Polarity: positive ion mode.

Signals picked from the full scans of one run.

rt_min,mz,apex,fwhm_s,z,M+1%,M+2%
17.47,736.708,3.4e1,3,-,-,-
17.47,697.644,3.0e1,10,-,-,-
17.47,533.486,2.8e1,5,-,-,-
17.47,498.495,2.6e1,5,-,-,-
17.48,601.529,5.2e1,3,-,-,-
17.48,655.596,4.6e1,7,-,-,-
17.48,413.263,4.3e1,6,-,-,-
17.48,537.507,4.1e1,9,-,-,-
17.48,675.646,3.5e1,5,-,-,-
17.48,482.464,2.4e1,4,-,-,-
17.48,486.492,1.5e1,3,-,-,-
17.48,452.413,1.3e1,4,-,-,-
17.49,651.645,5.3e1,13,-,-,-
17.49,600.543,5.1e1,7,-,-,-
17.49,589.537,5.0e1,15,-,-,-
17.49,597.609,3.2e1,7,-,-,-
17.49,519.451,2.5e1,8,-,-,-
17.49,666.812,1.2e1,4,-,-,-
17.50,704.675,5.8e1,4,-,-,-
17.50,362.926,5.5e1,6,-,-,-
17.50,728.677,5.1e1,5,-,-,-
17.50,524.508,4.9e1,5,-,-,-
17.50,696.646,4.8e1,19,-,-,-
17.50,709.652,3.4e1,3,-,-,-
17.50,541.543,3.0e1,11,-,-,-
17.50,961.578,3.0e1,3,-,-,-
17.50,443.326,2.5e1,5,-,-,-
17.50,571.486,2.3e1,4,-,-,-
17.50,741.863,2.0e1,4,-,-,-
17.50,441.291,5.5e1,5,-,-,-
17.50,588.546,5.3e1,5,-,-,-
17.50,670.618,5.2e1,35,-,-,-
17.50,1022.627,4.6e1,6,-,-,-
17.50,129.987,4.5e1,13,-,-,-
17.50,698.642,4.3e1,7,-,-,-
17.50,586.516,3.9e1,4,-,-,-
17.50,583.600,3.7e1,4,-,-,-
17.50,304.970,3.6e1,12,-,-,-
17.50,532.483,3.6e1,6,-,-,-
17.50,746.706,3.5e1,5,-,-,-
17.50,215.123,3.3e1,24,-,-,-
17.50,331.201,1.5e1,6,-,-,-
17.51,656.604,5.8e1,19,-,-,-
17.51,567.561,5.6e1,4,-,-,-
17.51,589.531,4.9e1,16,-,-,-
17.51,522.497,4.8e1,20,-,-,-
17.51,508.482,4.5e1,9,-,-,-
17.51,510.498,4.4e1,8,-,-,-
17.51,712.654,3.7e1,4,-,-,-
17.51,539.531,3.5e1,11,-,-,-
17.51,726.675,3.1e1,9,-,-,-
17.51,559.491,3.0e1,6,-,-,-
17.51,466.414,2.2e1,7,-,-,-
17.51,493.447,1.6e1,8,-,-,-
17.51,438.396,1.0e1,5,-,-,-
17.52,649.632,5.6e1,5,-,-,-
17.52,572.508,4.2e1,18,-,-,-
17.52,671.615,3.9e1,19,-,-,-
17.52,544.471,2.4e1,8,-,-,-
17.52,492.454,2.0e1,10,-,-,-
17.53,524.513,5.5e1,17,-,-,-
17.53,565.538,5.3e1,7,-,-,-
17.53,663.650,5.2e1,16,-,-,-
17.53,581.578,4.7e1,2,-,-,-
17.53,526.520,4.1e1,4,-,-,-
17.53,217.100,2.3e1,21,-,-,-
17.53,471.334,2.1e1,3,-,-,-
17.53,738.703,2.0e1,3,-,-,-
17.53,517.435,1.9e1,8,-,-,-
17.53,481.443,1.3e1,3,-,-,-
17.53,749.773,1.3e1,5,-,-,-
17.54,686.652,5.8e1,10,-,-,-
17.54,574.527,5.7e1,14,-,-,-
17.54,614.553,5.5e1,16,-,-,-
17.54,643.588,4.8e1,4,-,-,-
17.54,570.573,3.4e1,4,-,-,-
17.54,197.975,2.7e1,13,-,-,-
17.54,443.334,2.5e1,5,-,-,-
17.54,504.440,2.1e1,8,-,-,-
17.54,597.506,1.9e1,7,-,-,-
17.54,778.732,1.7e1,5,-,-,-
17.55,631.580,5.7e1,9,-,-,-
17.55,645.600,5.2e1,12,-,-,-
17.55,693.661,4.9e1,6,-,-,-
17.55,668.596,4.6e1,6,-,-,-
17.55,553.544,4.5e1,44,-,-,-
17.55,561.508,3.9e1,11,-,-,-
17.55,569.580,3.7e1,10,-,-,-
17.55,639.551,3.4e1,5,-,-,-
17.55,525.507,3.0e1,5,-,-,-
17.55,541.551,2.4e1,5,-,-,-
17.56,273.167,4.6e1,5,-,-,-
17.56,682.648,4.5e1,7,-,-,-
17.56,673.631,4.2e1,11,-,-,-
17.56,537.505,3.4e1,8,-,-,-
17.56,558.491,3.2e1,13,-,-,-
17.56,520.486,3.1e1,5,-,-,-
17.56,623.432,2.9e1,4,-,-,-
17.56,102.089,2.4e1,18,-,-,-
17.56,649.622,5.7e1,4,-,-,-
17.56,642.581,5.7e1,23,-,-,-
17.56,722.686,5.6e1,4,-,-,-
17.56,429.356,3.6e1,4,-,-,-
17.56,748.720,3.4e1,7,-,-,-
17.56,535.497,3.3e1,5,-,-,-
17.56,506.459,2.4e1,10,-,-,-
17.56,507.459,1.6e1,5,-,-,-
17.57,591.554,5.8e1,14,-,-,-
17.57,586.525,4.5e1,3,-,-,-
17.57,551.522,3.9e1,12,-,-,-
17.57,338.337,3.4e1,4,-,-,-
17.57,484.476,2.6e1,7,-,-,-
17.57,554.438,1.9e1,5,-,-,-
17.58,563.515,4.7e1,6,-,-,-
17.58,549.509,4.4e1,4,-,-,-
17.58,740.699,2.4e1,5,-,-,-
17.58,613.641,1.2e1,4,-,-,-
17.59,720.701,4.5e1,5,-,-,-
17.59,201.231,4.4e1,4,-,-,-
17.59,641.581,4.2e1,4,-,-,-
17.59,186.145,4.2e1,8,-,-,-
17.59,622.430,3.9e1,9,-,-,-
17.60,128.142,4.0e1,3,-,-,-
17.60,547.489,3.8e1,8,-,-,-
17.60,338.339,3.1e1,3,-,-,-
17.60,756.704,2.5e1,6,-,-,-
17.60,462.847,2.5e1,6,-,-,-
17.60,519.450,1.9e1,5,-,-,-
17.60,768.718,1.7e1,6,-,-,-
17.61,102.127,5.6e1,6,-,-,-
17.61,556.573,3.1e1,4,-,-,-
17.61,766.736,2.4e1,3,-,-,-
17.61,697.657,2.1e1,6,-,-,-
17.61,593.566,5.4e1,7,-,-,-
17.61,526.527,3.9e1,6,-,-,-
17.61,105.956,3.8e1,4,-,-,-
17.61,326.874,2.7e1,12,-,-,-
17.61,773.805,2.7e1,6,-,-,-
17.61,909.771,2.6e1,12,-,-,-
17.61,1222.754,1.7e1,5,-,-,-
17.62,530.836,3.5e1,15,-,-,-
17.62,1022.641,3.1e1,4,-,-,-
17.62,613.535,2.9e1,4,-,-,-
17.62,977.772,2.1e1,4,-,-,-
17.63,655.585,4.1e1,6,-,-,-
17.63,747.702,2.7e1,10,-,-,-
17.63,762.707,2.4e1,4,-,-,-
17.63,796.770,2.2e1,4,-,-,-
17.64,605.893,5.0e1,4,-,-,-
17.64,615.552,3.9e1,4,-,-,-
17.64,643.575,3.6e1,6,-,-,-
17.64,520.478,2.9e1,9,-,-,-
17.65,666.668,5.7e1,5,-,-,-
17.65,1113.751,2.6e1,4,-,-,-
17.65,839.834,2.4e1,3,-,-,-
17.65,959.568,2.3e1,5,-,-,-
17.66,938.749,5.7e1,10,-,-,-
17.66,945.826,5.1e1,10,-,-,-
17.66,709.668,3.1e1,7,-,-,-
17.66,1215.746,2.6e1,5,-,-,-
17.67,631.584,5.7e1,3,-,-,-
17.67,1022.656,3.7e1,10,-,-,-
17.67,1045.755,2.9e1,10,-,-,-
17.67,1090.717,2.1e1,3,-,-,-
17.67,1000.734,1.9e1,3,-,-,-
17.67,1246.746,5.0e1,10,-,-,-
17.67,1216.753,4.6e1,2,1,76,-
17.67,1142.706,4.6e1,4,-,-,-
17.67,1013.814,4.3e1,11,-,-,-
17.67,1210.715,3.7e1,7,-,-,-
17.67,1222.738,3.7e1,6,-,-,-
17.67,771.834,3.2e1,3,-,-,-
17.67,695.621,2.9e1,5,-,-,-
17.67,909.786,2.4e1,6,-,-,-
17.67,294.937,2.0e1,9,-,-,-
17.67,494.450,1.9e1,4,-,-,-
17.67,442.295,1.9e1,4,-,-,-
17.67,1657.634,1.7e1,4,-,-,-
17.68,1006.747,5.3e1,10,-,-,-
17.68,720.697,5.2e1,4,-,-,-
17.68,609.461,4.4e1,9,-,-,-
17.68,687.624,3.4e1,5,-,-,-
17.68,1346.671,3.4e1,9,-,-,-
17.68,586.516,3.1e1,5,-,-,-
17.68,1278.694,3.1e1,7,-,-,-
17.68,598.621,2.6e1,6,-,-,-
17.68,954.753,2.4e1,4,-,-,-
17.68,1385.686,2.1e1,6,-,-,-
17.68,940.797,1.6e1,4,-,-,-
17.69,601.532,3.8e1,5,-,-,-
17.69,1382.713,3.7e1,5,1,49,-
17.69,229.142,3.4e1,11,-,-,-
17.69,744.726,2.8e1,4,-,-,-
17.69,1076.779,2.5e1,5,-,-,-
17.69,1414.691,2.3e1,6,-,-,-
17.69,1204.693,1.5e1,6,-,-,-
17.70,870.768,5.7e1,11,-,-,-
17.70,672.626,5.2e1,10,-,-,-
17.70,588.543,5.1e1,13,-,-,-
17.70,574.522,4.9e1,9,-,-,-
